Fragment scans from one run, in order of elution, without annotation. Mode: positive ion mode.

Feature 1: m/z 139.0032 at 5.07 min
m/z=92.032, I=11
m/z=96.975, I=7
m/z=108.051, I=22
m/z=120.039, I=100
m/z=122.042, I=18

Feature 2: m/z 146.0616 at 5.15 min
m/z=72.049, I=7
m/z=89.032, I=48
m/z=90.036, I=16
m/z=91.051, I=18
m/z=94.061, I=17
m/z=104.048, I=34
m/z=105.040, I=18
m/z=112.043, I=9
m/z=115.024, I=34
m/z=117.049, I=24
m/z=118.061, I=53
m/z=118.161, I=3
m/z=128.048, I=17
m/z=130.844, I=15
m/z=146.061, I=100

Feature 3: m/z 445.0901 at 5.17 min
m/z=118.070, I=40
m/z=119.045, I=58
m/z=121.027, I=63
m/z=130.063, I=45
m/z=137.079, I=41
m/z=275.076, I=60
m/z=282.050, I=40
m/z=289.044, I=77
m/z=291.129, I=37
m/z=297.107, I=51
m/z=304.028, I=55
m/z=306.052, I=40
m/z=312.052, I=100
m/z=313.139, I=36
m/z=314.021, I=43
m/z=318.093, I=45
m/z=330.089, I=48
m/z=335.105, I=48
m/z=347.150, I=38
m/z=352.058, I=39
m/z=361.083, I=56
m/z=369.124, I=37
m/z=380.103, I=41
m/z=403.103, I=68
m/z=410.125, I=45
m/z=421.059, I=37
m/z=443.130, I=44
m/z=443.259, I=44

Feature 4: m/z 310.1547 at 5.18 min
m/z=95.079, I=26
m/z=106.069, I=40
m/z=108.141, I=24
m/z=120.042, I=57
m/z=123.085, I=38
m/z=131.088, I=53
m/z=170.007, I=31
m/z=261.011, I=25
m/z=261.121, I=26
m/z=264.104, I=30
m/z=266.082, I=49
m/z=271.048, I=72
m/z=273.876, I=13
m/z=275.148, I=37
m/z=276.970, I=21
m/z=280.152, I=28
m/z=281.104, I=15
m/z=283.082, I=44
m/z=289.053, I=55
m/z=291.119, I=54
m/z=291.962, I=24
m/z=293.128, I=32
m/z=293.788, I=14
m/z=294.174, I=48
m/z=298.318, I=19
m/z=307.673, I=22
m/z=308.126, I=100
m/z=308.259, I=18

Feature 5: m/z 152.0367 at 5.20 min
m/z=95.051, I=65
m/z=107.067, I=61
m/z=108.060, I=24
m/z=110.085, I=34
m/z=111.106, I=32
m/z=122.073, I=20
m/z=123.089, I=100
m/z=135.096, I=59

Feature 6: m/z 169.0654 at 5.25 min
m/z=94.022, I=22
m/z=96.041, I=15
m/z=97.063, I=36
m/z=98.018, I=5
m/z=99.053, I=43
m/z=113.111, I=21
m/z=114.039, I=18
m/z=116.075, I=5
m/z=121.059, I=19
m/z=122.107, I=14
m/z=126.031, I=22
m/z=128.081, I=4
m/z=134.018, I=24
m/z=134.172, I=11
m/z=138.094, I=23
m/z=152.033, I=100
m/z=152.182, I=11

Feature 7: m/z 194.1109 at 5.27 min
m/z=91.047, I=19
m/z=94.035, I=89
m/z=95.042, I=82
m/z=97.059, I=13
m/z=103.051, I=12
m/z=105.087, I=9
m/z=106.039, I=24
m/z=107.052, I=28
m/z=108.049, I=35
m/z=109.024, I=41
m/z=110.047, I=27
m/z=111.029, I=9
m/z=113.063, I=10
m/z=116.048, I=9
m/z=121.046, I=100
m/z=122.051, I=83
m/z=123.037, I=25
m/z=124.049, I=72
m/z=125.039, I=14
m/z=136.064, I=18
m/z=137.044, I=43
m/z=138.060, I=12
m/z=150.049, I=32
m/z=151.062, I=21
m/z=152.052, I=12
m/z=166.110, I=9
m/z=178.059, I=10
m/z=179.084, I=29

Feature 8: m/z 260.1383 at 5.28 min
m/z=98.055, I=6
m/z=103.050, I=5
m/z=106.056, I=3
m/z=107.048, I=100
m/z=108.045, I=10
m/z=109.057, I=3
m/z=113.058, I=4
m/z=117.063, I=2
m/z=117.114, I=2
m/z=119.042, I=3
m/z=127.060, I=4
m/z=128.056, I=3
m/z=132.041, I=3
m/z=136.079, I=7
m/z=146.057, I=3
m/z=147.041, I=3
m/z=156.073, I=3

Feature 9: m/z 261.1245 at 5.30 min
m/z=91.045, I=10
m/z=98.056, I=3
m/z=103.049, I=3
m/z=104.043, I=2
m/z=107.047, I=100
m/z=108.050, I=13
m/z=110.058, I=2
m/z=113.067, I=6
m/z=115.045, I=3
m/z=119.049, I=3
m/z=124.070, I=2
m/z=130.063, I=4
m/z=136.070, I=9
m/z=137.075, I=3
m/z=261.124, I=42

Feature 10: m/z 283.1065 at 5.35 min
m/z=103.040, I=47
m/z=105.058, I=94
m/z=107.968, I=18
m/z=110.051, I=100
m/z=111.031, I=53
m/z=115.081, I=65
m/z=121.045, I=37
m/z=123.110, I=80
m/z=130.028, I=96
m/z=133.072, I=29
m/z=139.010, I=25
m/z=197.938, I=37
m/z=261.124, I=25
m/z=265.089, I=73
m/z=266.122, I=16
m/z=266.802, I=12
m/z=268.835, I=94
m/z=279.074, I=35
m/z=279.704, I=35
m/z=281.114, I=71

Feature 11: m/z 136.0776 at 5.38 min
m/z=91.047, I=12
m/z=92.040, I=27
m/z=103.052, I=12
m/z=118.054, I=20
m/z=120.045, I=100

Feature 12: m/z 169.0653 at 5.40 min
m/z=94.025, I=42
m/z=99.015, I=45
m/z=100.066, I=30
m/z=104.038, I=23
m/z=111.031, I=15
m/z=114.087, I=11
m/z=115.053, I=100
m/z=116.050, I=66
m/z=123.071, I=58
m/z=128.073, I=63
m/z=133.977, I=10
m/z=134.050, I=46
m/z=135.021, I=42
m/z=135.082, I=42
m/z=138.082, I=29
m/z=152.026, I=69
m/z=153.025, I=28
m/z=154.030, I=54
m/z=154.893, I=12

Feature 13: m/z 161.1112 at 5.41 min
m/z=91.043, I=48
m/z=100.104, I=30
m/z=101.023, I=24
m/z=104.047, I=34
m/z=105.029, I=38
m/z=115.052, I=100
m/z=117.041, I=42
m/z=127.053, I=21
m/z=128.124, I=15
m/z=130.918, I=7
m/z=144.070, I=62

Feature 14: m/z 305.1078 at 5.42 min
m/z=91.049, I=3
m/z=93.052, I=2
m/z=97.003, I=3
m/z=100.078, I=5
m/z=105.050, I=3
m/z=108.053, I=4
m/z=110.054, I=3
m/z=116.047, I=4
m/z=121.026, I=4
m/z=123.070, I=6
m/z=128.060, I=5
m/z=135.038, I=3
m/z=138.065, I=3
m/z=140.064, I=2
m/z=148.082, I=3
m/z=149.013, I=3
m/z=151.838, I=2
m/z=157.046, I=3
m/z=258.067, I=2
m/z=260.083, I=3
m/z=261.110, I=3
m/z=270.097, I=5
m/z=277.109, I=34
m/z=278.111, I=3
m/z=279.122, I=2
m/z=287.141, I=4
m/z=289.211, I=2
m/z=305.107, I=100

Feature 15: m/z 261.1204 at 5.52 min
m/z=91.048, I=19
m/z=98.054, I=12
m/z=107.046, I=100
m/z=108.050, I=10
m/z=109.059, I=3
m/z=110.060, I=5
m/z=113.066, I=4
m/z=119.048, I=6
m/z=123.079, I=6
m/z=136.071, I=14
m/z=137.076, I=3
m/z=155.086, I=2
m/z=261.122, I=46

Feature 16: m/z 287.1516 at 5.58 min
m/z=94.059, I=54
m/z=95.045, I=23
m/z=97.016, I=50
m/z=99.044, I=9
m/z=106.085, I=52
m/z=107.060, I=14
m/z=109.091, I=100
m/z=123.062, I=81
m/z=124.098, I=62
m/z=128.046, I=38
m/z=129.067, I=23
m/z=130.052, I=40
m/z=141.050, I=70
m/z=148.128, I=49
m/z=170.107, I=17
m/z=257.074, I=41
m/z=267.067, I=54
m/z=268.106, I=30
m/z=269.145, I=65
m/z=270.122, I=61
m/z=271.032, I=41
m/z=272.052, I=58
m/z=272.281, I=47
m/z=274.745, I=6

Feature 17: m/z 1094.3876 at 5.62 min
m/z=283.080, I=8
m/z=315.044, I=12
m/z=316.036, I=6
m/z=330.034, I=11
m/z=333.049, I=26
m/z=351.067, I=6
m/z=356.068, I=10
m/z=371.061, I=6
m/z=467.076, I=6
m/z=468.106, I=9
m/z=469.115, I=8
m/z=501.071, I=6
m/z=509.138, I=8
m/z=573.159, I=12
m/z=574.153, I=13
m/z=575.155, I=100
m/z=576.164, I=49
m/z=577.147, I=10
m/z=578.122, I=6
m/z=833.263, I=6
m/z=834.279, I=36
m/z=835.273, I=21
m/z=836.255, I=10
m/z=837.260, I=8
m/z=838.224, I=9
m/z=852.284, I=36
m/z=853.285, I=14
m/z=854.301, I=6

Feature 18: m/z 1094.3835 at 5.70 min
m/z=283.098, I=4
m/z=315.041, I=5
m/z=316.046, I=7
m/z=330.032, I=7
m/z=333.055, I=16
m/z=334.058, I=4
m/z=356.073, I=7
m/z=357.074, I=4
m/z=374.058, I=5
m/z=397.099, I=5
m/z=467.097, I=8
m/z=468.100, I=12
m/z=469.109, I=3
m/z=509.126, I=6
m/z=573.166, I=11
m/z=574.137, I=7
m/z=575.157, I=100
m/z=576.155, I=46
m/z=577.158, I=10
m/z=578.111, I=4
m/z=616.191, I=3
m/z=617.191, I=6
m/z=834.271, I=23
m/z=835.274, I=21
m/z=836.274, I=11
m/z=852.273, I=22
m/z=853.297, I=9
m/z=1094.373, I=4

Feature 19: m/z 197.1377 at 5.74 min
m/z=59.004, I=5
m/z=94.055, I=10
m/z=97.057, I=30
m/z=98.045, I=39
m/z=99.058, I=5
m/z=100.071, I=100
m/z=101.069, I=11
m/z=102.094, I=6
m/z=106.063, I=6
m/z=107.043, I=8
m/z=108.068, I=21
m/z=109.086, I=11
m/z=110.087, I=9
m/z=112.041, I=6
m/z=112.100, I=11
m/z=113.113, I=5
m/z=114.058, I=5
m/z=120.063, I=5
m/z=120.999, I=5
m/z=124.109, I=59
m/z=125.064, I=15
m/z=137.073, I=5
m/z=139.077, I=5
m/z=141.143, I=13
m/z=152.101, I=11
m/z=153.069, I=9
m/z=154.078, I=22
m/z=169.133, I=8

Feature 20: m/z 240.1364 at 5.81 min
m/z=63.063, I=3
m/z=91.048, I=100
m/z=92.046, I=14
m/z=103.031, I=3
m/z=104.066, I=74
m/z=105.069, I=11
m/z=107.046, I=6
m/z=107.125, I=3
m/z=109.032, I=3
m/z=111.030, I=2
m/z=113.044, I=3
m/z=118.053, I=3
m/z=119.059, I=2
m/z=122.077, I=2
m/z=130.063, I=3
m/z=140.049, I=3

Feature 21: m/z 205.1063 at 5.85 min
m/z=91.048, I=25
m/z=100.075, I=2
m/z=102.047, I=7
m/z=103.049, I=96
m/z=104.054, I=10
m/z=104.999, I=3
m/z=105.072, I=6
m/z=113.027, I=4
m/z=114.039, I=15
m/z=115.048, I=5
m/z=117.050, I=6
m/z=118.067, I=3
m/z=120.077, I=100
m/z=121.082, I=11
m/z=130.058, I=9
m/z=131.052, I=10
m/z=132.076, I=5

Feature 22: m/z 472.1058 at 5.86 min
m/z=91.048, I=17
m/z=93.043, I=14
m/z=104.065, I=16
m/z=113.070, I=18
m/z=261.117, I=100
m/z=262.127, I=17
m/z=275.139, I=15
m/z=275.984, I=38
m/z=283.102, I=37
m/z=288.126, I=13
m/z=310.065, I=14
m/z=312.099, I=11
m/z=316.998, I=12
m/z=318.016, I=15
m/z=319.018, I=14
m/z=323.988, I=13
m/z=336.106, I=13
m/z=338.100, I=12
m/z=361.079, I=15
m/z=362.077, I=13
m/z=376.123, I=13
m/z=379.071, I=17
m/z=380.095, I=20
m/z=393.130, I=12
m/z=403.108, I=16
m/z=407.103, I=11
m/z=425.061, I=11
m/z=455.181, I=12

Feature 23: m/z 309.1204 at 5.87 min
m/z=103.057, I=3
m/z=105.058, I=4
m/z=107.056, I=3
m/z=114.039, I=3
m/z=115.046, I=3
m/z=124.067, I=3
m/z=130.058, I=3
m/z=132.042, I=4
m/z=138.060, I=4
m/z=145.075, I=3
m/z=245.116, I=3
m/z=250.029, I=3
m/z=251.135, I=3
m/z=264.107, I=4
m/z=265.100, I=3
m/z=270.320, I=3
m/z=274.072, I=4
m/z=276.075, I=3
m/z=277.091, I=3
m/z=278.127, I=3
m/z=279.106, I=3
m/z=290.145, I=3
m/z=291.127, I=8
m/z=292.147, I=4
m/z=293.131, I=5
m/z=293.248, I=3
m/z=307.131, I=7
m/z=309.123, I=100

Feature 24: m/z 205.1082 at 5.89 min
m/z=91.048, I=27
m/z=92.051, I=3
m/z=93.059, I=5
m/z=102.042, I=4
m/z=103.051, I=97
m/z=104.053, I=12
m/z=105.070, I=8
m/z=113.035, I=2
m/z=114.039, I=13
m/z=115.051, I=5
m/z=116.051, I=2
m/z=117.060, I=8
m/z=118.057, I=4
m/z=120.078, I=100
m/z=121.080, I=15
m/z=130.064, I=7
m/z=131.047, I=6
m/z=132.079, I=13

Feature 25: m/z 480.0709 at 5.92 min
m/z=92.054, I=56
m/z=100.064, I=43
m/z=121.026, I=39
m/z=162.085, I=37
m/z=259.006, I=38
m/z=271.171, I=37
m/z=274.118, I=55
m/z=275.135, I=86
m/z=275.984, I=100
m/z=276.145, I=74
m/z=277.006, I=40
m/z=280.073, I=40
m/z=285.210, I=39
m/z=295.148, I=42
m/z=297.128, I=39
m/z=300.052, I=61
m/z=308.055, I=43
m/z=317.009, I=83
m/z=330.041, I=37
m/z=345.125, I=40
m/z=370.029, I=46
m/z=375.090, I=37
m/z=382.123, I=55
m/z=428.066, I=39
m/z=439.195, I=55
m/z=461.227, I=53
m/z=462.249, I=100
m/z=468.136, I=37

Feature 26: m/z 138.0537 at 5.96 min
m/z=91.048, I=18
m/z=92.052, I=12
m/z=95.031, I=10
m/z=95.856, I=4
m/z=96.042, I=29
m/z=120.042, I=100
m/z=120.927, I=3
m/z=121.042, I=19

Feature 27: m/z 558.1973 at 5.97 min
m/z=269.055, I=12
m/z=279.069, I=5
m/z=292.054, I=6
m/z=295.095, I=4
m/z=299.068, I=5
m/z=310.086, I=10
m/z=318.096, I=7
m/z=324.179, I=6
m/z=325.079, I=17
m/z=326.107, I=4
m/z=327.126, I=12
m/z=334.108, I=5
m/z=336.089, I=9
m/z=337.092, I=6
m/z=359.136, I=5
m/z=361.041, I=8
m/z=362.076, I=100
m/z=363.085, I=25
m/z=364.043, I=9
m/z=378.081, I=5
m/z=379.096, I=8
m/z=380.089, I=78
m/z=381.094, I=16
m/z=382.080, I=6
m/z=401.098, I=6
m/z=403.100, I=66
m/z=404.104, I=14
m/z=465.172, I=7

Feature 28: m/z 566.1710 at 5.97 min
m/z=65.981, I=14
m/z=110.062, I=13
m/z=125.066, I=12
m/z=259.003, I=27
m/z=277.002, I=15
m/z=281.075, I=18
m/z=286.041, I=17
m/z=293.042, I=12
m/z=296.156, I=13
m/z=300.048, I=31
m/z=306.118, I=25
m/z=313.268, I=18
m/z=316.242, I=14
m/z=325.103, I=24
m/z=330.124, I=13
m/z=341.061, I=18
m/z=342.072, I=13
m/z=346.110, I=21
m/z=347.089, I=14
m/z=349.073, I=14
m/z=364.112, I=28
m/z=365.131, I=15
m/z=368.039, I=16
m/z=370.052, I=100
m/z=371.073, I=19
m/z=380.087, I=14
m/z=381.105, I=18
m/z=393.163, I=14

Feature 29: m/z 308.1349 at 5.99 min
m/z=93.057, I=2
m/z=94.043, I=3
m/z=103.053, I=4
m/z=107.049, I=4
m/z=112.064, I=2
m/z=114.099, I=3
m/z=120.059, I=4
m/z=121.042, I=2
m/z=122.062, I=2
m/z=137.072, I=2
m/z=145.051, I=2
m/z=146.070, I=4
m/z=244.082, I=2
m/z=258.096, I=2
m/z=266.095, I=2
m/z=273.099, I=3
m/z=276.105, I=6
m/z=277.122, I=3
m/z=278.079, I=3
m/z=288.113, I=48
m/z=289.114, I=23
m/z=290.126, I=7
m/z=291.123, I=9
m/z=292.148, I=3
m/z=293.105, I=4
m/z=293.236, I=2
m/z=306.119, I=30
m/z=308.133, I=100

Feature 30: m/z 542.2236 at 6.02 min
m/z=107.046, I=33
m/z=127.064, I=33
m/z=268.131, I=29
m/z=271.095, I=41
m/z=276.139, I=27
m/z=295.113, I=38
m/z=298.141, I=37
m/z=300.100, I=35
m/z=303.014, I=29
m/z=306.125, I=41
m/z=316.116, I=46
m/z=317.046, I=30
m/z=319.087, I=58
m/z=321.100, I=28
m/z=327.049, I=39
m/z=329.109, I=33
m/z=335.060, I=48
m/z=344.065, I=50
m/z=345.052, I=55
m/z=346.087, I=41
m/z=363.138, I=31
m/z=364.102, I=71
m/z=372.119, I=31
m/z=382.107, I=100
m/z=387.111, I=58
m/z=388.125, I=31
m/z=399.227, I=28
m/z=527.212, I=48

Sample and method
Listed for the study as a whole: Salinispora, Pseudomonas stutzeri, Pseudomonas plecoglossicida, Bacillus velezensis
Mass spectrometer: micrOTOF-Q II
Preparation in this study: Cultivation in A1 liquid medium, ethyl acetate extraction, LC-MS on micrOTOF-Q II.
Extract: ethyl acetate
Medium: A1 liquid medium
Material: culture extract
Dataset: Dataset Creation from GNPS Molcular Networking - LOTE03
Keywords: Marine, Bacteria
Repository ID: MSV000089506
